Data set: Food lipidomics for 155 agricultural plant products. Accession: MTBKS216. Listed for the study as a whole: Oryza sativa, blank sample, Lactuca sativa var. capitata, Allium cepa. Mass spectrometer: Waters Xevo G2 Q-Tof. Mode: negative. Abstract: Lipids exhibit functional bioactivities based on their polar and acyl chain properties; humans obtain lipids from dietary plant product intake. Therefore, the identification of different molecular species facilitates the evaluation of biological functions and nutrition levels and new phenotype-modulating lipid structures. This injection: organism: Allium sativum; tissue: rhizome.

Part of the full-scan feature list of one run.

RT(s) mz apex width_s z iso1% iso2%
290 661.512 2.8e2 3 - - -
290 142.883 3.3e2 2 - - -
290 322.717 2.5e2 1 - - -
290 827.561 3.0e2 2 - - -
290 856.582 1.6e2 1 - - -
290 121.039 2.0e2 5 - - -
290 852.622 1.5e2 2 - - -
290 661.495 1.1e2 2 - - -
291 130.042 4.2e2 2 - - -
291 322.712 2.6e2 3 - - -
291 734.461 2.1e2 3 - - -
291 693.449 3.2e2 4 - - -
291 830.603 2.8e2 3 - - -
291 769.438 2.6e2 1 - - -
291 844.560 1.2e2 2 - - -
291 780.450 1.7e2 5 - - -
292 669.439 4.5e2 2 - - -
292 792.530 2.8e2 3 - - -
292 820.553 2.2e2 4 - - -
292 739.449 2.0e2 2 - - -
292 123.056 1.9e2 3 - - -
292 138.022 1.4e2 4 - - -
292 318.712 1.2e2 2 - - -
292 715.517 1.2e2 2 - - -
292 144.881 3.0e2 2 - - -
293 828.591 3.9e2 4 - - -
293 758.460 2.5e2 3 - - -
293 756.435 2.4e2 1 - - -
293 191.019 2.0e2 2 - - -
293 744.552 1.5e2 2 - - -
293 142.885 4.2e2 4 - - -
293 320.722 3.9e2 1 - - -
293 661.499 2.2e2 2 - - -
293 199.802 2.1e2 4 - - -
293 816.577 1.4e2 3 - - -
293 286.752 1.4e2 4 - - -
293 109.033 2.8e2 1 - - -
293 714.495 2.4e2 2 - - -
293 792.541 1.5e2 3 - - -
293 830.572 4.0e2 1 - - -
294 120.056 1.3e2 3 - - -
295 651.472 2.0e2 2 - - -
295 826.564 4.7e2 2 - - -
295 698.479 3.4e2 2 - - -
295 830.600 2.1e2 2 - - -
295 121.044 1.3e2 1 - - -
295 673.474 4.8e2 3 - - -
295 693.458 3.9e2 3 - - -
295 1212.773 3.6e2 4 - - -
295 792.512 1.6e2 3 - - -
296 299.203 3.5e2 3 - - -
296 106.042 1.8e2 2 - - -
296 804.573 4.3e2 3 - - -
296 803.569 3.3e2 3 - - -
296 714.503 3.1e2 3 - - -
296 144.886 2.9e2 4 - - -
296 137.009 1.3e2 3 - - -
296 107.026 2.0e2 3 - - -
296 796.621 1.9e2 2 - - -
296 130.039 1.2e2 1 - - -
297 791.423 1.4e2 2 - - -
297 854.505 1.2e2 2 - - -
297 146.041 1.2e2 2 - - -
297 197.811 4.9e2 5 - - -
297 299.199 3.4e2 3 - - -
297 320.717 2.7e2 1 - - -
297 144.878 2.5e2 2 - - -
297 734.458 2.0e2 3 - - -
297 191.024 1.8e2 3 - - -
297 381.367 1.7e2 2 - - -
297 763.457 1.7e2 1 - - -
297 187.945 1.6e2 5 - - -
298 829.570 3.2e2 1 - - -
298 832.610 4.1e2 4 1 85 65
298 844.613 4.0e2 2 - - -
298 758.460 3.1e2 1 - - -
298 199.804 1.8e2 2 - - -
298 794.542 1.3e2 3 - - -
299 804.561 2.3e2 3 - - -
299 698.470 2.0e2 4 - - -
299 320.721 3.2e2 2 - - -
299 757.443 1.7e2 3 - - -
299 734.477 1.7e2 2 - - -
299 182.840 2.0e2 3 - - -
300 827.552 2.5e2 1 - - -
300 940.564 2.2e2 3 - - -
300 121.040 2.1e2 5 - - -
300 956.627 1.6e2 3 - - -
300 841.579 1.1e2 2 - - -
300 432.631 1.6e2 1 - - -
300 261.894 1.4e2 2 - - -
301 197.812 4.0e2 1 - - -
301 826.555 3.9e2 6 - - -
301 191.020 3.7e2 3 - - -
301 832.582 2.9e2 2 - - -
301 759.464 2.0e2 2 - - -
301 139.008 1.9e2 3 - - -
301 320.711 1.6e2 3 - - -
301 189.861 2.5e2 2 - - -
301 941.554 1.1e2 2 - - -
301 927.530 1.1e2 2 - - -
301 844.606 4.3e2 3 - - -
301 931.614 1.2e2 1 - - -
301 324.724 1.7e2 2 - - -
301 820.539 1.6e2 3 - - -
302 832.606 2.4e2 3 - - -
302 221.845 2.2e2 3 - - -
302 123.059 1.6e2 2 - - -
302 191.025 3.2e2 2 - - -
302 107.024 2.9e2 3 - - -
302 803.563 3.2e2 2 - - -
302 756.437 3.0e2 1 - - -
302 714.512 2.1e2 1 - - -
302 758.472 3.6e2 2 - - -
302 828.570 2.5e2 2 - - -
302 299.204 2.4e2 2 - - -
302 739.434 1.9e2 1 - - -
302 137.035 1.8e2 1 - - -
302 134.035 1.5e2 2 - - -
303 144.059 1.8e2 4 - - -
303 864.642 1.1e2 2 - - -
303 160.845 2.4e2 2 - - -
303 299.199 4.2e2 2 - - -
303 164.838 9.8e1 6 - - -
303 146.970 2.5e2 2 - - -
303 162.840 2.3e2 3 - - -
304 771.581 3.6e2 2 - - -
304 844.598 3.4e2 4 - - -
304 693.440 3.0e2 3 - - -
304 928.600 1.7e2 2 - - -
304 145.055 1.4e2 1 - - -
304 804.576 3.0e2 3 - - -
304 320.717 4.6e2 1 - - -
304 752.337 1.0e2 3 - - -
305 322.715 3.8e2 2 - - -
305 130.039 1.6e2 3 - - -
306 828.582 2.4e2 3 - - -
306 827.550 1.8e2 2 - - -
306 940.553 1.3e2 1 - - -
306 116.024 1.0e2 2 - - -
307 826.565 3.3e2 2 - - -
307 136.054 2.4e2 3 - - -
307 142.889 1.9e2 3 - - -
307 102.932 1.2e2 2 - - -
307 148.051 2.3e2 2 - - -
307 793.417 2.2e2 1 - - -
307 191.019 4.4e2 1 - - -
307 159.979 2.2e2 3 - - -
307 160.841 2.0e2 3 - - -
307 189.859 1.1e2 5 - - -
307 827.575 2.5e2 2 - - -
307 794.405 1.4e2 1 - - -
308 146.968 2.3e2 2 - - -
308 144.878 3.7e2 3 - - -
308 257.819 2.6e2 2 - - -
308 734.439 1.4e2 1 - - -
308 219.848 3.6e2 2 - - -
308 134.897 1.6e2 4 - - -
309 723.532 4.1e2 3 - - -
309 601.532 2.5e2 2 - - -
309 146.036 1.3e2 3 - - -
309 648.574 2.2e2 1 - - -
309 219.844 3.6e2 7 - - -
309 637.503 1.7e2 3 - - -
309 199.806 2.4e2 4 - - -
310 299.203 3.1e2 2 - - -
310 826.568 2.3e2 2 - - -
310 324.711 1.3e2 1 - - -
310 142.881 1.9e2 2 - - -
310 243.905 1.5e2 2 - - -
310 780.424 1.4e2 2 - - -
310 320.718 3.5e2 2 - - -
311 221.845 3.4e2 2 - - -
311 182.839 3.2e2 2 - - -
311 673.456 1.3e2 2 - - -
311 257.822 1.2e2 2 - - -
311 955.575 1.2e2 2 - - -
311 689.555 2.6e2 2 - - -
311 758.454 1.6e2 4 - - -
311 146.968 1.5e2 1 - - -
311 187.945 1.1e2 3 - - -
311 847.634 2.3e2 5 - - -
311 195.812 3.4e2 4 - - -
311 322.720 3.0e2 2 - - -
311 698.604 2.8e2 2 - - -
311 697.472 2.2e2 2 - - -
312 320.711 4.8e2 1 - - -
312 162.839 3.9e2 2 - - -
312 257.817 1.9e2 2 - - -
312 124.050 1.1e2 3 - - -
312 827.556 2.2e2 5 - - -
312 970.639 2.0e2 3 - - -
312 142.880 2.0e2 1 - - -
312 875.623 1.8e2 2 - - -
312 942.584 1.4e2 4 - - -
312 674.482 1.5e2 2 - - -
312 106.042 1.1e2 2 - - -
312 243.900 1.1e2 3 - - -
313 846.625 3.2e2 5 - - -
313 688.564 1.8e2 2 - - -
313 160.894 1.4e2 3 - - -
313 793.417 2.1e2 2 - - -
314 300.208 2.0e2 4 - - -
314 199.804 2.7e2 3 - - -
314 878.589 2.2e2 2 - - -
314 958.551 1.6e2 3 - - -
314 299.200 3.8e2 3 - - -
314 136.054 2.1e2 2 - - -
314 124.055 1.2e2 2 - - -
315 938.530 3.1e2 3 - - -
315 998.709 3.0e2 3 - - -
315 123.053 2.2e2 2 - - -
315 195.813 3.3e2 2 - - -
316 158.973 4.8e2 3 - - -
316 191.020 3.0e2 2 - - -
316 142.879 1.4e2 3 - - -
316 939.532 3.2e2 3 - - -
316 144.881 2.9e2 4 - - -
316 729.423 1.1e2 2 - - -
316 221.842 3.6e2 6 - - -
316 844.596 2.2e2 2 - - -
317 195.810 4.9e2 6 - - -
317 784.590 4.1e2 1 - - -
317 827.551 1.7e2 2 - - -
317 697.477 4.5e2 7 - - -
317 107.023 1.4e2 2 - - -
318 300.209 1.4e2 2 - - -
318 219.847 3.4e2 4 - - -
318 888.691 2.9e2 2 - - -
318 196.885 1.0e2 1 - - -
318 698.476 2.2e2 2 - - -
318 324.721 1.1e2 1 - - -
318 144.056 1.3e2 1 - - -
319 954.583 3.8e2 2 - - -
319 878.653 2.7e2 2 - - -
319 146.968 2.6e2 2 - - -
319 693.451 2.6e2 3 - - -
319 101.931 1.3e2 3 - - -
319 784.591 4.7e2 2 - - -
319 160.847 1.9e2 4 - - -
320 819.545 1.3e2 2 - - -
320 842.579 3.4e2 2 - - -
320 941.571 2.0e2 2 - - -
320 669.446 1.5e2 4 - - -
320 199.803 4.8e2 2 - - -
320 858.632 3.6e2 2 - - -
320 320.715 3.3e2 3 - - -
320 734.466 3.3e2 4 - - -
321 322.712 4.6e2 3 - - -
321 243.904 1.3e2 2 - - -
321 182.838 1.3e2 4 - - -
321 257.816 1.2e2 2 - - -
321 842.597 3.4e2 3 - - -
321 954.589 1.7e2 2 - - -
322 142.883 4.3e2 3 - - -
322 694.451 1.5e2 3 - - -
322 739.463 1.3e2 2 - - -
322 106.042 2.4e2 5 - - -
322 162.892 2.1e2 2 - - -
322 322.718 3.9e2 3 - - -
323 191.018 3.6e2 2 - - -
323 803.570 2.2e2 3 - - -
323 146.964 3.3e2 3 - - -
323 123.054 2.1e2 2 - - -
323 320.714 3.4e2 2 - - -
323 673.485 2.5e2 2 - - -
324 826.553 2.8e2 3 - - -
324 107.027 2.6e2 2 - - -
324 696.465 5.0e2 2 - - -
324 134.035 2.4e2 3 - - -
324 697.486 4.5e2 3 - - -
324 318.718 3.0e2 3 - - -
324 148.053 1.2e2 3 - - -
325 144.880 4.6e2 3 - - -
325 263.889 1.0e2 3 - - -
325 162.840 1.2e2 2 - - -
325 299.201 3.0e2 5 - - -
325 843.589 2.8e2 3 - - -
325 863.649 1.6e2 2 - - -
326 682.599 4.2e2 4 - - -
326 195.807 4.0e2 3 - - -
326 974.725 2.8e2 3 - - -
326 713.618 1.2e2 3 - - -
326 674.567 1.0e2 2 - - -
326 862.628 2.3e2 2 - - -
326 729.609 2.1e2 4 - - -
326 161.892 1.1e2 2 - - -
326 322.715 4.0e2 5 - - -
326 699.593 3.0e2 3 - - -
326 667.608 1.0e2 1 - - -
326 856.613 4.8e2 2 - - -
326 860.630 4.7e2 3 - - -
326 122.034 1.4e2 1 - - -
326 975.707 1.2e2 2 - - -
327 861.666 3.3e2 3 - - -
327 780.448 1.8e2 3 - - -
327 863.624 1.6e2 2 - - -
327 197.810 5.0e2 3 - - -
327 887.657 4.7e2 3 - - -
327 672.470 4.6e2 3 - - -
327 683.591 2.6e2 2 - - -
327 146.964 1.0e2 2 - - -
327 160.842 1.6e2 4 - - -
327 702.571 2.5e2 2 - - -
327 824.670 2.1e2 4 - - -
327 130.038 1.2e2 2 - - -
328 974.706 2.7e2 2 - - -
328 299.203 2.6e2 3 - - -
328 199.805 1.9e2 3 - - -
328 134.894 1.1e2 1 - - -
328 975.722 1.7e2 1 - - -
329 107.024 3.0e2 3 - - -
329 955.609 1.7e2 2 - - -
329 968.591 3.5e2 2 - - -
329 121.038 1.7e2 2 - - -
329 872.637 4.3e2 4 - - -
329 288.757 3.5e2 2 - - -
329 191.023 3.2e2 2 - - -
329 857.620 2.8e2 4 - - -
329 123.055 1.2e2 2 - - -
330 199.802 3.4e2 3 - - -
330 1002.758 3.2e2 2 - - -
330 758.466 2.1e2 3 - - -
330 857.604 4.2e2 2 - - -
330 195.812 2.8e2 4 - - -
330 257.819 1.8e2 2 - - -
330 197.807 4.2e2 2 - - -
331 843.602 2.1e2 2 - - -
331 856.601 4.6e2 3 - - -
331 146.963 2.2e2 2 - - -
331 134.036 1.6e2 3 - - -
331 123.059 1.7e2 6 - - -
332 672.480 3.6e2 3 - - -
332 842.582 1.5e2 3 - - -
332 106.041 1.7e2 4 - - -
332 162.836 1.1e2 1 - - -
332 322.711 2.8e2 4 - - -
332 110.036 1.5e2 2 - - -
333 857.580 3.7e2 2 - - -
333 673.476 2.7e2 1 - - -
333 802.566 2.1e2 1 - - -
333 136.050 1.7e2 2 - - -
333 257.824 1.9e2 3 - - -
333 769.438 1.2e2 2 - - -
333 142.879 4.4e2 2 - - -
333 801.596 1.2e2 3 - - -
333 1005.727 3.8e2 1 - - -
333 955.607 1.1e2 2 - - -
334 1006.716 3.7e2 2 - - -
334 191.019 2.2e2 3 - - -
334 134.898 1.5e2 2 - - -
334 861.594 1.4e2 1 - - -
334 122.037 1.3e2 2 - - -
334 873.628 1.4e2 5 - - -
334 1006.731 4.1e2 3 - - -
334 197.812 3.5e2 2 - - -
334 148.050 1.7e2 2 - - -
334 1002.740 1.4e2 2 - - -
335 199.806 2.3e2 2 - - -
335 136.053 2.1e2 3 - - -
335 138.020 1.5e2 3 - - -
335 102.933 2.2e2 1 - - -
335 897.571 1.7e2 1 - - -
336 142.884 3.4e2 3 - - -
336 322.718 3.4e2 5 - - -
336 121.030 1.3e2 2 - - -
336 320.718 3.6e2 2 - - -
336 146.971 3.0e2 1 - - -
336 299.195 3.6e2 1 - - -
336 1005.710 3.2e2 2 - - -
336 673.469 2.0e2 4 - - -
336 669.447 1.2e2 1 - - -
337 696.468 4.8e2 5 - - -
337 701.608 2.7e2 2 - - -
337 714.608 1.0e2 2 - - -
337 121.039 1.9e2 8 - - -
337 1031.747 1.7e2 2 - - -
337 197.805 4.8e2 2 - - -
337 799.617 4.4e2 3 - - -
337 654.581 4.3e2 4 - - -
337 802.553 3.1e2 3 - - -
337 148.050 2.3e2 2 - - -
338 1000.729 3.7e2 2 - - -
338 734.467 2.6e2 3 - - -
338 322.711 1.9e2 3 - - -
338 255.816 1.1e2 3 - - -
338 195.811 4.3e2 3 - - -
338 146.963 2.4e2 2 - - -
338 1031.731 2.1e2 2 - - -
339 884.652 2.9e2 1 - - -
339 320.714 3.1e2 4 - - -
339 138.017 1.0e2 2 - - -
339 780.442 1.3e2 3 - - -
339 856.615 2.7e2 2 - - -
340 637.599 4.9e2 2 - - -
340 182.836 2.4e2 3 - - -
340 716.606 4.0e2 2 - - -
340 696.604 2.2e2 2 - - -
340 1061.699 1.6e2 2 - - -
340 698.471 1.4e2 2 - - -
